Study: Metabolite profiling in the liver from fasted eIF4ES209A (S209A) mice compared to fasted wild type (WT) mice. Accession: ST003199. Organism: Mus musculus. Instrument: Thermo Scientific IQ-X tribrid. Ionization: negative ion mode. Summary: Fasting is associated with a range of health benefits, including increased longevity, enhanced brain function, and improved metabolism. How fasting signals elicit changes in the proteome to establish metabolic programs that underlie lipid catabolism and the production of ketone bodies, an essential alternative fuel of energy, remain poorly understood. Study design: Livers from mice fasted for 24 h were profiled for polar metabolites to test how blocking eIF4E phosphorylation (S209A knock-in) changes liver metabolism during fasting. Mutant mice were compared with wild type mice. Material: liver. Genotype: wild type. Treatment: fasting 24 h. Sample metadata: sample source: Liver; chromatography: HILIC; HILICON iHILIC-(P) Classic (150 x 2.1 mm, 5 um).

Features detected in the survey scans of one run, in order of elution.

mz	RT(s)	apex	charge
543.119	299	2.8e4	-
131.085	299	2.4e4	-
130.095	299	2.4e4	-
161.009	299	2.2e4	-
390.023	299	1.9e4	-
392.021	299	1.6e4	-
315.694	299	1.4e4	-
190.054	299	1.3e4	-
309.700	299	1.0e4	-
179.844	299	9.9e3	-
130.090	301	9.0e4	-
130.092	301	8.6e4	-
310.097	301	6.5e4	1
228.004	301	2.5e4	-
80.919	301	2.3e4	-
78.921	301	2.1e4	-
292.005	301	2.0e4	-
203.067	301	1.9e4	-
290.007	301	1.8e4	-
271.960	301	1.2e4	-
396.110	301	9.6e3	-
254.933	302	1.0e5	-
252.935	302	9.5e4	-
167.852	302	9.4e4	-
171.848	302	4.1e4	-
377.049	302	3.1e4	-
258.782	302	1.4e4	-
169.850	304	1.3e5	-
260.096	304	3.9e4	1
110.985	304	3.4e4	-
376.119	304	2.9e4	-
178.815	304	1.8e4	-
340.104	304	1.4e4	-
180.813	304	9.9e3	-
197.996	304	9.6e3	-
204.030	304	9.0e3	-
375.166	304	9.0e3	-
199.073	305	9.2e4	1
91.030	305	7.5e4	-
160.062	305	4.5e4	-
